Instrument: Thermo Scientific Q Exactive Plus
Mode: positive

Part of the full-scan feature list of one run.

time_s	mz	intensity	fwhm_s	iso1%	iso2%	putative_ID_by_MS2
764	135.0804	8.1e6	3	12	-
764	255.5827	4.7e6	4	32	-
765	89.5068	4.1e6	39	-	-
769	302.3057	5.8e6	4	17	24
769	110.0201	3.0e7	14	-	-
769	111.0203	8.3e6	27	-	-
769	182.9854	5.5e6	52	5	20
771	113.9638	1.1e7	10	-	-
772	89.5067	3.9e6	24	-	-
779	98.5121	2.1e7	22	-	-
779	330.3370	4.3e6	4	20	-	C20H44NO2+
780	357.2790	9.3e7	3	27	4
780	785.5924	1.1e7	2	52	-	C48H81O8+
780	375.2895	1.0e7	3	23	-
780	631.1423	5.3e6	3	36	-
780	626.1870	4.4e6	3	34	-	C31H32NO13+
780	674.5052	4.1e6	6	38	8
781	586.4163	3.9e6	6	30	6
786	373.2740	3.9e6	3	27	-
789	110.0201	2.2e7	13	-	-
791	200.2010	1.2e7	3	13	-
791	297.2330	7.0e6	3	21	-	N-(1-Methylheptyl)-N'-phenyl-1,4-benzenediamine, C20H28N2 [M+H]+
793	316.3215	1.3e7	4	20	2	C19H42NO2+
794	111.0203	6.3e6	29	-	-
794	739.6449	6.1e6	3	51	15
801	98.5121	1.2e7	21	-	-
801	638.1873	5.6e6	3	33	8
807	594.1607	7.5e6	3	33	-
810	704.5151	6.1e6	4	38	9
810	258.2430	1.1e7	8	16	1	C15H32NO2+
810	366.2852	4.8e6	3	21	-	C18H40NO6+
810	410.3113	4.7e6	4	23	-
811	660.4891	1.4e7	3	36	8
812	616.4630	2.9e7	3	32	7
813	572.4370	6.1e7	3	32	7
814	528.4104	9.7e7	4	29	5
814	467.3577	1.0e7	3	25	4	C24H51O8+
814	511.3839	5.0e6	4	-	-
814	533.3657	5.0e6	3	32	-
815	440.3579	2.7e8	4	25	4
815	484.3841	1.9e8	3	26	5
815	423.3314	1.8e7	3	20	4
815	489.3395	9.2e6	3	27	-
815	702.4994	4.5e6	5	31	-
816	396.3318	3.0e8	3	21	3
816	352.3057	1.5e8	3	20	2
816	335.2791	5.2e7	3	19	2
816	401.2872	4.2e7	3	19	2
816	379.3052	3.4e7	3	21	-
816	308.2795	3.2e7	3	20	-
816	445.3133	1.9e7	3	25	4
816	291.2529	1.7e7	3	18	-
816	357.2611	1.7e7	3	23	-
816	313.2349	9.6e6	3	18	-
816	456.3346	4.3e6	3	53	-
817	434.3218	6.8e6	4	48	-
818	806.5832	5.0e6	3	44	-
819	356.2797	1.7e7	3	22	-	C20H38NO4+
819	400.3059	1.4e7	3	23	-
819	444.3320	6.1e6	3	26	-
819	361.2351	6.0e6	3	24	-
820	762.5571	9.4e6	3	42	11
821	718.5309	1.6e7	3	39	9
823	674.5045	3.2e7	3	37	10
825	630.4782	6.0e7	3	36	8
826	586.4522	1.2e8	3	33	7
826	591.4075	6.2e6	4	35	-
826	569.4259	5.2e6	3	32	-
828	542.4256	2.5e8	3	31	6
828	547.3809	1.8e7	3	29	5
828	525.3992	1.0e7	3	29	-	C27H57O9+
828	786.2020	5.1e6	2	43	-
828	214.2164	4.1e6	3	14	-	C13H28NO+
829	297.2424	6.5e6	4	16	-	C18H33O3+
829	434.3217	5.5e6	3	37	-
829	279.2318	4.0e6	3	-	-
829	498.3996	3.8e8	3	28	5
829	503.3549	2.2e7	3	28	5
829	481.3732	1.9e7	3	28	-
830	380.3004	5.0e6	4	24	-	C19H42NO6+
831	454.3734	4.9e8	4	26	4
831	459.3288	4.1e7	4	26	4
831	437.3470	3.1e7	3	24	-
831	98.5119	6.0e6	5	-	-
831	762.5562	5.3e6	4	48	-
831	482.4044	4.5e6	4	-	-	C25H56NO7+
832	584.4362	7.1e6	3	30	-	C29H62NO10+
832	424.3264	4.2e6	5	23	-
832	410.3471	4.1e8	3	23	4
832	415.3024	6.1e7	3	23	3
832	393.3206	4.1e7	3	22	2	C21H45O6+
832	718.5301	1.3e7	3	43	-
832	438.3784	4.3e6	4	23	-
833	540.4097	1.1e7	4	32	-
834	366.3212	1.4e8	3	20	3
834	349.2946	3.7e7	3	22	-
834	674.5040	2.4e7	4	37	10
834	371.2766	1.8e7	3	21	-
835	630.4782	4.4e7	3	35	8
836	322.2952	3.0e7	3	19	20	C17H40NO4+
